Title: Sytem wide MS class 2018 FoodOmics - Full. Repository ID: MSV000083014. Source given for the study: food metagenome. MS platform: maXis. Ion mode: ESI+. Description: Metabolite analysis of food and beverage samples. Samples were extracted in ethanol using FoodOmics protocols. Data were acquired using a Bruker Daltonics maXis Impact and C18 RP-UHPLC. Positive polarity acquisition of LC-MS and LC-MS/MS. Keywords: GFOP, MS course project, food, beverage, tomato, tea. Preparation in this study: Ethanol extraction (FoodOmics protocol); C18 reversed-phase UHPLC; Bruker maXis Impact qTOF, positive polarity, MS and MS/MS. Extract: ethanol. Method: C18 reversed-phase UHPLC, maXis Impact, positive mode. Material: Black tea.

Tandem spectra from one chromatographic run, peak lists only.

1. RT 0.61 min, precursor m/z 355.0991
```
355.1000(22%);
273.0504(9%);
255.0389(7%);
237.0325(6%);
192.0374(16%);
181.0734(18%);
175.1029(9%);
164.0380(5%);
163.0379(100%);
158.0807(27%);
153.0554(8%);
139.0418(8%)
```

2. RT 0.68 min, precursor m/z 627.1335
```
625.0305(15%);
624.0330(100%);
623.0248(11%);
622.0214(4%);
542.0153(7%);
479.9909(6%);
477.9945(4%);
391.0403(4%);
305.0680(6%);
303.0503(5%);
289.0677(10%);
287.0527(8%);
257.0473(6%);
235.0612(7%);
233.0458(4%);
205.0490(7%);
181.0515(5%);
163.0394(8%);
151.0388(5%);
139.0376(58%);
123.0403(4%)
```

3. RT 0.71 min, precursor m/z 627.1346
```
625.0383(20%);
624.0335(100%);
623.0304(10%);
622.0278(4%);
542.0053(14%);
541.0030(6%);
301.0919(4%);
257.0441(6%);
181.0494(7%);
163.0379(9%);
151.0403(8%);
139.0387(47%)
```

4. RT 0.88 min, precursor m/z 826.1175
```
624.0343(2%);
623.0324(14%);
622.0293(100%);
540.0032(2%);
206.0978(2%);
205.0972(10%);
189.0730(4%);
188.0700(32%);
146.0589(4%)
```

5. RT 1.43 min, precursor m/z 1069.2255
```
619.1056(5%);
607.1050(6%);
593.1298(13%);
576.1218(6%);
575.1204(15%);
467.0978(11%);
455.0971(13%);
449.0871(10%);
437.0846(16%);
425.0867(22%);
307.0825(26%);
289.0703(6%);
287.0538(10%);
277.0708(7%);
275.0539(14%);
181.0495(12%);
169.0485(5%);
163.0386(38%);
153.0177(26%);
151.0374(6%);
140.0412(7%);
139.0385(100%)
```

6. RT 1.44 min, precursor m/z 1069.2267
```
593.1286(6%);
576.1205(4%);
575.1170(10%);
467.0981(9%);
455.0997(12%);
449.0804(8%);
437.0869(8%);
426.0927(4%);
425.0857(19%);
307.0803(16%);
299.0536(4%);
287.0539(6%);
277.0697(9%);
275.0543(12%);
181.0493(8%);
169.0506(4%);
163.0388(31%);
154.0214(5%);
153.0169(21%);
151.0378(7%);
140.0418(7%);
139.0381(100%)
```

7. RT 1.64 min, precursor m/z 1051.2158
```
575.1216(5%);
455.0914(3%);
425.0900(5%);
334.0646(4%);
333.0603(27%);
293.0883(3%);
292.0880(23%);
291.0865(100%);
277.0658(4%);
273.0748(3%);
207.0639(7%);
181.0522(4%);
166.0571(3%);
165.0539(18%);
163.0377(16%);
153.0192(12%);
140.0427(4%);
139.0378(76%);
123.0440(22%)
```

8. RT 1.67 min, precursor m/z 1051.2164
```
593.1306(4%);
575.1156(3%);
456.0949(3%);
455.0999(3%);
449.0943(6%);
426.1044(3%);
425.0824(3%);
333.0622(19%);
292.0881(20%);
291.0856(100%);
277.0711(5%);
275.0559(5%);
273.0708(6%);
261.0397(4%);
249.0783(3%);
165.0545(17%);
163.0384(18%);
153.0157(14%);
151.0349(6%);
140.0420(6%);
139.0381(89%);
123.0424(24%)
```

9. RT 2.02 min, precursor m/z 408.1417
```
320.1064(37%);
287.0655(13%);
273.0504(9%);
269.0565(8%);
251.0471(4%);
241.0766(100%);
235.0807(11%);
232.0721(90%);
223.0674(12%);
217.0698(47%);
210.0763(8%);
204.0621(25%);
201.0718(6%);
196.0457(5%);
195.0867(12%);
195.0559(5%);
194.0797(13%);
175.0498(7%);
166.0443(24%);
153.0410(8%);
144.0377(12%);
138.0666(4%)
```

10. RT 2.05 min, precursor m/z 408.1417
```
320.1057(32%);
287.0656(15%);
273.0503(9%);
269.0547(11%);
255.0380(4%);
241.0761(100%);
235.0797(12%);
232.0714(91%);
223.0662(14%);
217.0686(54%);
210.0751(9%);
204.0614(22%);
196.0478(8%);
195.0869(17%);
195.0578(6%);
194.0784(11%);
175.0492(16%);
166.0445(25%);
153.0415(12%);
149.0808(5%);
144.0363(16%);
138.0656(4%)
```

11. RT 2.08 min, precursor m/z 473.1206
```
316.0631(16%);
315.0619(100%);
311.0661(4%);
299.0498(4%);
298.0518(9%);
297.0483(70%);
287.0640(5%);
283.0645(4%);
280.0392(5%);
279.0396(16%);
195.0864(16%);
102.9709(9%);
84.9605(37%)
```

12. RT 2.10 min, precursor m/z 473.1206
```
316.0638(19%);
315.0620(100%);
298.0565(9%);
297.0501(76%);
287.0673(8%);
279.0387(28%);
269.0572(4%);
241.0750(5%);
195.0858(18%);
102.9699(11%);
84.9597(47%)
```

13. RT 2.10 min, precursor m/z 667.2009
```
491.1281(2%);
474.1137(1%);
473.1220(6%);
471.1064(1%);
333.0689(1%);
319.0501(1%);
317.0636(3%);
316.0623(14%);
315.0608(100%);
301.0446(1%);
299.0550(2%);
298.0533(9%);
297.0500(84%);
281.0409(1%);
280.0457(1%);
279.0395(17%);
195.0887(3%);
102.9712(1%);
84.9601(10%)
```

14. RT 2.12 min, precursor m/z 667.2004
```
491.1302(2%);
474.1312(2%);
473.1195(6%);
319.0508(1%);
317.0625(2%);
316.0621(11%);
315.0603(100%);
301.0420(1%);
299.0545(1%);
298.0527(9%);
297.0500(68%);
287.0650(1%);
280.0414(3%);
279.0398(18%);
195.0870(5%);
139.0414(1%);
120.9797(1%);
102.9723(1%);
84.9594(7%)
```

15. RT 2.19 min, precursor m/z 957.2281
```
575.1205(8%);
437.0857(6%);
426.0939(5%);
425.0854(18%);
407.0688(5%);
333.0577(7%);
317.0637(8%);
305.0603(8%);
301.0715(6%);
287.0537(12%);
277.0720(6%);
263.0528(9%);
196.0916(6%);
195.0863(100%);
163.0401(11%);
153.0171(13%);
139.0378(35%);
138.0643(5%)
```

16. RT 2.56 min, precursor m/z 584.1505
```
558.0124(3%);
416.1101(4%);
415.1051(10%);
397.0899(9%);
343.0764(3%);
325.0699(3%);
217.0506(5%);
207.0676(3%);
205.0492(7%);
165.0531(5%);
163.0390(14%);
140.0381(6%);
139.0383(100%);
127.0359(6%)
```

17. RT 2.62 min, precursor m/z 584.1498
```
558.0148(6%);
416.1068(5%);
415.1035(11%);
411.0938(6%);
325.0667(5%);
289.0714(8%);
229.0531(7%);
205.0504(6%);
165.0475(6%);
163.0393(12%);
151.0401(10%);
140.0376(7%);
139.0382(100%);
129.0451(9%);
128.0404(8%);
127.0386(14%);
123.0439(9%)
```

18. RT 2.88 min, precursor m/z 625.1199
```
623.0316(20%);
622.0292(100%);
558.0151(5%);
541.0073(2%);
540.0054(12%);
477.9891(5%);
475.9946(3%);
455.9874(2%);
415.9710(2%);
413.9749(2%);
393.9705(3%);
351.9593(1%);
331.9525(1%);
277.0342(2%);
139.0384(3%)
```

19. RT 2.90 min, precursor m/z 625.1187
```
623.0325(21%);
622.0289(100%);
558.0161(5%);
541.0079(2%);
540.0064(14%);
477.9893(6%);
475.9934(3%);
455.9877(3%);
415.9724(2%);
413.9763(2%);
409.0563(2%);
393.9716(4%);
381.0594(2%);
351.9597(1%);
331.9528(2%);
277.0340(4%);
259.0229(1%);
181.0494(1%);
151.0384(2%);
139.0383(9%)
```

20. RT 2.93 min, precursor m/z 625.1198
```
623.0317(22%);
622.0286(100%);
558.0150(5%);
541.0093(2%);
540.0056(13%);
477.9889(5%);
475.9930(3%);
455.9875(3%);
415.9738(2%);
413.9746(2%);
393.9708(3%);
351.9600(2%);
331.9534(2%);
289.9419(1%);
277.0328(2%);
139.0378(3%)
```

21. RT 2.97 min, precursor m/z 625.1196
```
623.0320(20%);
622.0288(100%);
558.0163(5%);
541.0083(2%);
540.0055(12%);
477.9880(5%);
475.9938(3%);
455.9869(3%);
415.9719(2%);
413.9760(2%);
393.9694(3%);
351.9595(1%);
331.9524(2%)
```

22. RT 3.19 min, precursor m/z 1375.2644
```
461.0967(2%);
460.0947(9%);
459.0925(38%);
333.0609(1%);
308.0835(1%);
307.0810(9%);
291.0760(1%);
290.0732(6%);
289.0702(38%);
271.0602(1%);
181.0482(2%);
163.0383(2%);
153.0178(8%);
152.0419(2%);
151.0385(25%);
140.0419(7%);
139.0383(100%)
```

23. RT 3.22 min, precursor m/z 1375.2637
```
619.1107(2%);
575.1191(2%);
467.0956(1%);
461.0988(2%);
460.0976(8%);
459.0916(33%);
437.0858(2%);
425.0843(1%);
333.0603(5%);
321.0599(1%);
307.0805(9%);
290.0725(7%);
289.0703(34%);
277.0709(2%);
181.0490(2%);
163.0379(3%);
154.0205(1%);
153.0176(11%);
152.0423(2%);
151.0380(23%);
140.0412(7%);
139.0383(100%)
```

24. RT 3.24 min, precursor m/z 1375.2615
```
619.1072(7%);
575.1174(11%);
467.0950(6%);
460.0956(5%);
459.0926(20%);
455.0953(5%);
449.0860(4%);
437.0857(9%);
425.0881(6%);
334.0616(5%);
333.0602(19%);
307.0793(6%);
290.0731(4%);
289.0702(29%);
287.0532(4%);
277.0679(11%);
275.0547(7%);
163.0376(10%);
153.0175(27%);
151.0387(15%);
140.0416(8%);
139.0382(100%)
```

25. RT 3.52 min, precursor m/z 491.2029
```
318.1081(8%);
317.1016(48%);
207.0657(11%);
201.0922(4%);
195.0620(5%);
179.0701(4%);
175.1069(23%);
166.0573(11%);
165.0538(100%);
161.0601(4%);
158.0806(22%);
153.0527(7%);
153.0155(5%);
147.0451(5%);
137.0605(5%);
129.1019(5%);
123.0432(22%)
```

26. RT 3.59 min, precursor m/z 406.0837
```
396.0331(3%);
395.0271(18%);
383.0844(3%);
378.0245(3%);
377.0186(12%);
365.0823(3%);
359.0071(3%);
340.9958(3%);
305.0514(6%);
304.0530(17%);
303.0490(100%);
255.0396(2%);
237.0278(14%);
227.0224(2%);
219.0168(14%);
203.0229(3%);
201.0061(8%);
183.0417(2%);
177.0045(4%);
171.0000(2%);
128.9823(2%)
```

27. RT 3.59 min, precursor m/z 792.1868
```
510.1184(14%);
509.1178(53%);
494.1541(12%);
493.1506(76%);
449.0935(12%);
437.0911(9%);
407.0809(11%);
406.0792(17%);
383.0875(11%);
365.0755(12%);
349.1133(9%);
347.0633(5%);
331.0991(10%);
325.0584(19%);
305.0475(6%);
304.0519(25%);
303.0493(100%);
287.0428(6%);
153.0191(9%);
145.0522(8%);
139.0409(9%);
127.0400(6%)
```

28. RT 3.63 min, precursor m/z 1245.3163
```
595.1641(3%);
466.1085(5%);
465.1013(12%);
433.1134(3%);
313.0702(3%);
304.0526(16%);
303.0488(100%);
163.0582(5%);
145.0483(6%)
```

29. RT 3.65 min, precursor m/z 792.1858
```
509.1188(6%);
494.1573(6%);
493.1523(61%);
492.1133(4%);
491.1088(21%);
465.1023(4%);
405.1374(3%);
384.0862(4%);
383.0860(25%);
365.0750(6%);
331.1000(6%);
329.0544(4%);
325.0531(4%);
305.0488(3%);
304.0511(25%);
303.0494(100%);
287.0431(3%);
279.0352(4%);
237.0250(4%);
201.0029(3%);
139.0359(4%);
127.0354(4%)
```

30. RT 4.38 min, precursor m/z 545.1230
```
509.1152(8%);
491.1113(17%);
377.0154(5%);
365.0742(20%);
347.0664(9%);
333.0540(6%);
319.0751(6%);
303.0535(6%);
279.0372(7%);
261.0321(6%);
257.0333(5%);
237.0274(10%);
227.0189(4%);
201.0053(7%);
148.0447(11%);
147.0439(100%);
119.0492(10%)
```

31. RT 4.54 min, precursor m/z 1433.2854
```
717.1465(8%);
581.1193(5%);
580.1163(25%);
579.1130(88%);
561.1022(9%);
547.1241(12%);
529.1119(12%);
441.0819(15%);
427.1009(6%);
421.0918(7%);
410.0959(9%);
409.0915(41%);
391.0805(17%);
380.0839(7%);
379.0807(30%);
333.0594(9%);
283.0602(11%);
277.0694(10%);
163.0382(9%);
153.0179(14%);
140.0413(8%);
139.0383(100%)
```

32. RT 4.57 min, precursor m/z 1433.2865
```
718.1484(11%);
717.1450(26%);
591.1112(5%);
581.1180(7%);
580.1184(28%);
579.1138(100%);
547.1248(12%);
529.1121(6%);
441.0815(12%);
409.0917(27%);
397.0924(7%);
391.0794(6%);
379.0825(9%);
367.0807(13%);
334.0637(9%);
333.0602(51%);
277.0690(15%);
181.0487(6%);
163.0389(9%);
153.0179(11%);
140.0413(6%);
139.0383(71%)
```

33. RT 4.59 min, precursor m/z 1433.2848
```
718.1481(11%);
717.1448(27%);
591.1143(6%);
581.1187(6%);
580.1168(29%);
579.1135(100%);
561.1021(6%);
547.1235(9%);
441.0813(12%);
409.0918(26%);
397.0914(6%);
391.0814(6%);
379.0797(7%);
367.0816(17%);
334.0620(10%);
333.0600(68%);
277.0701(13%);
181.0484(7%);
163.0381(11%);
153.0179(16%);
140.0415(7%);
139.0384(78%)
```

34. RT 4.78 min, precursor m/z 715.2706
```
579.1160(11%);
541.1640(6%);
441.0850(11%);
409.0923(5%);
389.1618(5%);
371.1498(8%);
333.0593(5%);
319.0889(5%);
301.0714(5%);
271.0616(5%);
233.1175(12%);
222.1210(11%);
221.1157(56%);
175.1056(13%);
165.0533(9%);
163.0378(26%);
153.0169(17%);
151.0385(24%);
140.0430(9%);
139.0385(100%);
137.0589(6%)
```

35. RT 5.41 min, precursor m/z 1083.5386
```
1083.5354(100%);
659.1398(4%);
627.1601(8%);
626.1588(25%);
625.1555(92%);
419.3329(7%);
343.0622(11%);
305.0798(10%);
139.0415(5%)
```

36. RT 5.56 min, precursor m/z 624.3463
```
622.0288(100%);
558.0163(3%);
540.0056(10%);
477.9881(4%);
475.9912(2%);
455.9879(2%);
415.9708(1%);
413.9743(1%);
393.9706(2%);
331.9527(1%)
```

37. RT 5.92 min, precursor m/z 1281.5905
```
1281.5958(53%);
681.4307(4%);
680.4198(15%);
679.4189(31%);
659.1377(6%);
627.1683(9%);
626.1573(25%);
625.1584(100%);
583.3640(5%);
489.3744(5%);
437.3362(5%);
435.3246(5%);
419.3289(6%);
407.3252(4%);
390.3257(4%);
343.0622(15%);
305.0834(10%);
163.0585(6%)
```

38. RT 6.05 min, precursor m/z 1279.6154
```
625.1581(30%);
537.3743(19%);
498.3678(19%);
497.3620(46%);
479.3527(39%);
455.3554(21%);
438.3452(32%);
437.3427(85%);
421.3397(22%);
420.3350(33%);
419.3312(100%);
407.3337(60%);
401.3206(31%);
389.3163(22%);
339.0901(33%);
305.0866(21%);
229.1574(30%);
191.1790(20%);
163.0601(67%);
147.0638(26%);
141.0171(20%);
131.0474(46%)
```

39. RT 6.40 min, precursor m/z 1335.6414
```
625.1584(14%);
619.3988(12%);
601.3860(29%);
584.3836(12%);
583.3831(28%);
471.3453(29%);
454.3398(27%);
453.3361(86%);
436.3267(29%);
435.3243(100%);
423.3255(28%);
418.3190(16%);
417.3150(58%);
405.3161(32%);
263.1631(28%);
245.1528(35%);
203.1813(13%);
191.1786(23%);
163.0585(29%);
147.0646(17%);
141.0187(12%);
131.0484(42%)
```

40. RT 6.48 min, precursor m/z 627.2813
```
627.2819(100%);
625.0364(6%);
624.0323(21%);
623.0339(2%);
569.2756(2%);
568.2689(6%);
567.2576(13%);
560.0251(3%);
542.0065(3%);
539.2299(3%);
508.2458(2%);
507.2382(3%);
478.9953(2%);
131.0510(2%)
```

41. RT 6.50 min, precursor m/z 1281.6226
```
1281.6180(49%);
1279.6144(13%);
627.1641(5%);
626.1642(24%);
625.1601(100%);
489.3693(5%);
437.3463(6%);
435.3203(5%);
420.3351(5%);
419.3304(8%);
407.3322(6%);
343.0645(11%);
305.0858(9%);
295.1035(5%);
184.0730(7%);
163.0597(6%);
139.0399(6%);
131.0470(8%)
```

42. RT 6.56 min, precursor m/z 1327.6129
```
1327.6136(66%);
726.4456(9%);
725.4385(31%);
626.1588(25%);
625.1589(100%);
585.3965(9%);
511.3587(9%);
438.3448(11%);
437.3411(29%);
425.3434(10%);
420.3345(17%);
419.3298(34%);
407.3303(19%);
401.3199(13%);
343.0652(23%);
305.0837(18%);
229.1582(8%);
211.1476(9%);
191.1776(12%);
163.0602(23%);
141.0162(9%);
131.0477(18%)
```

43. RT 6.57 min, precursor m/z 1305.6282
```
585.3928(23%);
567.3838(24%);
537.3970(17%);
489.3724(25%);
455.3525(20%);
438.3424(29%);
437.3414(95%);
425.3419(22%);
420.3354(33%);
419.3297(100%);
408.3331(16%);
407.3302(55%);
339.0926(53%);
321.0775(15%);
309.0801(20%);
229.1578(38%);
191.1800(17%);
163.0592(81%);
159.0298(16%);
141.0168(24%);
133.0508(16%);
131.0489(33%)
```

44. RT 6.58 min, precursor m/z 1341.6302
```
1341.6306(61%);
1337.6359(4%);
1327.6069(5%);
726.4413(11%);
725.4412(32%);
659.1448(5%);
641.1798(9%);
640.1811(19%);
639.1755(100%);
625.1553(9%);
585.3973(5%);
489.3806(4%);
437.3466(9%);
420.3387(7%);
419.3279(10%);
407.3324(8%);
343.0634(29%);
319.0984(13%);
299.0735(10%);
163.0585(5%);
147.0625(5%);
131.0460(10%)
```

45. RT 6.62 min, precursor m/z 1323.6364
```
1323.6420(23%);
626.1634(21%);
625.1604(100%);
586.3935(13%);
585.3912(18%);
568.3879(12%);
567.3834(15%);
489.3731(27%);
438.3463(21%);
437.3425(52%);
426.3475(12%);
425.3404(19%);
420.3356(29%);
419.3325(60%);
408.3372(21%);
407.3303(45%);
401.3148(13%);
389.3189(12%);
305.0848(15%);
229.1589(17%);
163.0591(19%);
131.0481(27%)
```

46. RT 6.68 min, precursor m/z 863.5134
```
863.5139(100%);
861.4980(83%);
860.4807(12%);
859.4754(8%);
569.2849(4%);
535.2898(7%);
184.0736(13%);
131.0508(5%)
```

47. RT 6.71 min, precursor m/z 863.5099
```
863.5136(97%);
861.4948(100%);
860.4843(12%);
859.4751(5%);
569.2919(4%);
567.2775(2%);
535.2886(6%);
351.2111(2%);
184.0720(6%);
147.1169(2%)
```

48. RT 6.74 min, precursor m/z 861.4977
```
861.4986(100%);
859.4814(91%);
858.4840(7%);
569.2912(7%);
569.2411(3%);
551.2747(4%);
549.2632(7%);
537.3029(3%);
535.2919(6%);
333.1473(4%);
184.0717(15%);
131.0450(4%)
```

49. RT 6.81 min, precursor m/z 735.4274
```
735.4299(100%);
535.2965(6%);
441.2104(13%);
184.0718(9%)
```

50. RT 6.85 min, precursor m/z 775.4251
```
775.4264(100%);
773.4018(7%);
551.2822(6%);
466.2172(3%);
465.2110(14%);
184.0703(6%);
153.1318(3%)
```

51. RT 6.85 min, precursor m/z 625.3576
```
623.0316(25%);
622.0290(100%);
559.0218(1%);
558.0146(5%);
541.0067(3%);
540.0063(13%);
478.9847(1%);
477.9878(6%);
475.9943(4%);
455.9871(2%);
415.9684(1%);
413.9761(2%);
393.9700(3%);
351.9588(1%);
331.9528(2%);
289.9413(1%)
```

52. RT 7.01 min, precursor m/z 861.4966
```
861.4948(100%);
859.4802(56%);
858.4735(17%);
857.4601(7%);
567.2848(5%);
184.0715(20%)
```

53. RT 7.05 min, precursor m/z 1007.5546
```
1007.5555(100%);
1005.5347(11%);
697.3526(4%)
```

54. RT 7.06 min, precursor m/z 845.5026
```
845.5023(100%);
843.4787(25%);
828.5396(6%);
551.2835(5%);
184.0710(97%)
```

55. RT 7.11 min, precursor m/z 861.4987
```
861.4966(100%);
859.4783(14%);
858.4775(2%);
552.2781(3%);
551.2841(10%);
535.2903(2%);
184.0731(8%)
```

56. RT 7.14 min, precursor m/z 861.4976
```
861.4966(100%);
859.4814(16%);
858.4727(2%);
552.2833(3%);
551.2849(9%);
333.2032(2%);
275.2046(2%);
184.0733(6%)
```

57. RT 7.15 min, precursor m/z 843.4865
```
843.4865(100%);
841.4724(5%);
549.2672(5%);
536.2864(3%);
535.2874(9%);
275.1979(3%);
185.0742(3%);
184.0728(33%)
```

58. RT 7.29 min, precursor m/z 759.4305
```
759.4298(100%);
757.3363(11%);
535.2894(8%);
465.2097(12%);
421.2354(6%);
184.0746(24%)
```

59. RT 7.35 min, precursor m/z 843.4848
```
843.4828(40%);
841.4728(100%);
547.2623(7%);
535.2891(12%);
365.2357(5%);
335.2612(6%);
313.2749(6%);
267.1592(5%);
184.0732(28%)
```

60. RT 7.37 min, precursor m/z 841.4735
```
841.4726(100%);
535.2910(11%);
335.2578(6%);
291.1970(5%);
184.0727(16%)
```
